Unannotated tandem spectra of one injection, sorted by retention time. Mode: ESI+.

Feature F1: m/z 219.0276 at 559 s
| mz | Height |
| ----- | ----- |
| 84.9591 | 48 |
| 156.9911 | 40 |
| 172.9850 | 31 |
| 175.0013 | 175 |
| 187.0003 | 145 |
| 189.0165 | 23 |
| 190.9938 | 173 |
| 191.0594 | 30 |
| 203.1420 | 37 |
| 205.0111 | 1000 |
| 205.0553 | 21 |

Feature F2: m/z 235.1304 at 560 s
| mz | Height |
| ----- | ----- |
| 56.9649 | 40 |
| 57.0699 | 15 |
| 58.9880 | 11 |
| 84.9596 | 48 |
| 100.9909 | 60 |
| 119.0010 | 67 |
| 145.0178 | 58 |
| 162.9992 | 14 |
| 163.0282 | 185 |
| 179.1070 | 49 |
| 181.0393 | 26 |
| 189.0092 | 24 |
| 189.0440 | 182 |
| 190.9695 | 37 |
| 191.9677 | 26 |
| 193.0004 | 21 |
| 202.9790 | 20 |
| 207.0542 | 399 |
| 208.0589 | 20 |
| 217.1208 | 21 |
| 220.9836 | 54 |
| 221.0298 | 21 |
| 221.0730 | 22 |
| 221.9798 | 31 |
| 235.1305 | 1000 |

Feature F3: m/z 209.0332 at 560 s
| mz | Height |
| ----- | ----- |
| 84.9596 | 1000 |
| 98.9865 | 55 |
| 100.9574 | 20 |
| 102.9700 | 144 |
| 117.0000 | 30 |
| 120.9812 | 35 |
| 144.9900 | 100 |
| 149.0108 | 24 |
| 162.9982 | 288 |
| 177.0088 | 50 |
| 181.0056 | 38 |

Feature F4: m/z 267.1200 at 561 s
| mz | Height |
| ----- | ----- |
| 84.9596 | 826 |
| 90.9762 | 691 |
| 204.9815 | 426 |
| 206.9235 | 580 |
| 209.1171 | 612 |
| 222.9934 | 1000 |
| 235.0330 | 843 |
| 235.1304 | 709 |
| 238.9126 | 393 |
| 240.9675 | 464 |
| 253.0447 | 545 |

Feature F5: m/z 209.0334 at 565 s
| mz | Height |
| ----- | ----- |
| 84.9596 | 1000 |
| 98.9864 | 57 |
| 102.9701 | 147 |
| 117.0002 | 23 |
| 120.9801 | 33 |
| 144.9901 | 98 |
| 149.0120 | 29 |
| 162.9989 | 282 |
| 177.0078 | 45 |
| 181.0049 | 36 |

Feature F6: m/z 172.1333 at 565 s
| mz | Height |
| ----- | ----- |
| 80.9451 | 45 |
| 96.9626 | 46 |
| 98.9554 | 22 |
| 112.9668 | 26 |
| 116.9660 | 104 |
| 130.9817 | 126 |
| 131.9530 | 21 |
| 141.0020 | 23 |
| 144.9973 | 74 |
| 156.9973 | 64 |
| 158.0170 | 139 |
| 159.0129 | 1000 |

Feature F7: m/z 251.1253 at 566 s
| mz | Height |
| ----- | ----- |
| 84.9595 | 57 |
| 98.9842 | 193 |
| 123.0416 | 47 |
| 163.0738 | 39 |
| 174.9545 | 71 |
| 174.9939 | 35 |
| 176.9693 | 35 |
| 188.9687 | 393 |
| 189.9704 | 30 |
| 192.9641 | 134 |
| 202.9839 | 42 |
| 204.9278 | 29 |
| 204.9648 | 63 |
| 205.0107 | 177 |
| 206.9470 | 29 |
| 206.9794 | 1000 |
| 207.9812 | 75 |
| 218.9376 | 31 |
| 218.9805 | 347 |
| 219.0233 | 34 |
| 219.0965 | 25 |
| 219.9803 | 37 |
| 220.9961 | 94 |
| 222.9740 | 67 |
| 223.0155 | 73 |
| 224.9511 | 25 |
| 236.9389 | 38 |
| 236.9909 | 681 |
| 237.9902 | 79 |
| 241.0236 | 64 |
| 251.1255 | 557 |

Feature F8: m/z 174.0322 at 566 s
| mz | Height |
| ----- | ----- |
| 80.9454 | 26 |
| 81.9448 | 36 |
| 98.9593 | 153 |
| 99.9555 | 21 |
| 114.9640 | 75 |
| 116.9662 | 59 |
| 117.9662 | 74 |
| 118.0649 | 22 |
| 118.9628 | 35 |
| 130.9822 | 52 |
| 131.9818 | 103 |
| 132.0808 | 100 |
| 132.9778 | 47 |
| 142.0024 | 25 |
| 142.9489 | 26 |
| 145.0890 | 23 |
| 145.9975 | 74 |
| 146.9947 | 30 |
| 157.9987 | 61 |
| 159.0149 | 119 |
| 159.1046 | 30 |
| 160.0140 | 1000 |
| 160.9640 | 47 |
| 161.0102 | 367 |
| 174.0319 | 68 |

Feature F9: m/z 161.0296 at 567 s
| mz | Height |
| ----- | ----- |
| 80.9449 | 23 |
| 86.0595 | 24 |
| 88.0214 | 38 |
| 96.9375 | 191 |
| 97.0043 | 37 |
| 102.9478 | 37 |
| 103.9393 | 39 |
| 105.0029 | 26 |
| 113.0186 | 129 |
| 114.9480 | 139 |
| 115.0146 | 1000 |
| 116.0525 | 22 |
| 116.9652 | 53 |
| 118.9562 | 21 |
| 119.0158 | 63 |
| 119.9510 | 28 |
| 121.9495 | 31 |
| 127.0344 | 395 |
| 128.9637 | 26 |
| 129.0303 | 852 |
| 130.9822 | 46 |
| 131.9520 | 23 |
| 132.9586 | 220 |
| 133.0248 | 190 |
| 133.0610 | 49 |
| 133.1006 | 21 |
| 133.9588 | 21 |
| 137.0291 | 29 |
| 144.9985 | 27 |
| 146.9733 | 168 |
| 146.9934 | 145 |
| 147.0164 | 106 |
| 147.0411 | 113 |
| 159.0131 | 237 |

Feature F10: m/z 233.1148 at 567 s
| mz | Height |
| ----- | ----- |
| 60.0811 | 17 |
| 67.0330 | 19 |
| 84.9598 | 35 |
| 105.9084 | 17 |
| 154.9417 | 19 |
| 156.9909 | 26 |
| 169.0168 | 20 |
| 171.0069 | 32 |
| 172.9509 | 56 |
| 173.0145 | 33 |
| 175.0007 | 109 |
| 182.9028 | 30 |
| 186.9644 | 37 |
| 186.9987 | 47 |
| 187.0314 | 24 |
| 189.0159 | 182 |
| 190.9583 | 23 |
| 190.9932 | 22 |
| 200.9814 | 30 |
| 201.0182 | 101 |
| 202.0419 | 23 |
| 204.9681 | 23 |
| 205.0097 | 253 |
| 219.0272 | 534 |
| 219.0742 | 30 |
| 220.0253 | 25 |
| 233.1160 | 1000 |

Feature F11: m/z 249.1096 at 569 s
| mz | Height |
| ----- | ----- |
| 84.9596 | 532 |
| 165.0495 | 209 |
| 174.9002 | 326 |
| 186.9725 | 228 |
| 192.9114 | 455 |
| 202.8955 | 190 |
| 202.9851 | 201 |
| 203.0237 | 548 |
| 204.9828 | 916 |
| 205.9848 | 408 |
| 216.9860 | 287 |
| 220.9068 | 1000 |
| 221.0316 | 183 |
| 234.9536 | 303 |
| 234.9999 | 510 |
| 235.9967 | 446 |

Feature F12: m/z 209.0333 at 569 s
| mz | Height |
| ----- | ----- |
| 84.9596 | 1000 |
| 98.9864 | 58 |
| 102.9700 | 154 |
| 117.0006 | 26 |
| 120.9807 | 34 |
| 144.9901 | 95 |
| 149.0117 | 26 |
| 162.9981 | 277 |
| 177.0081 | 53 |
| 181.0045 | 37 |

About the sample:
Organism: Mus musculus
Instrument: Q Exactive HF
Sample: material: pancreatic islets
Project: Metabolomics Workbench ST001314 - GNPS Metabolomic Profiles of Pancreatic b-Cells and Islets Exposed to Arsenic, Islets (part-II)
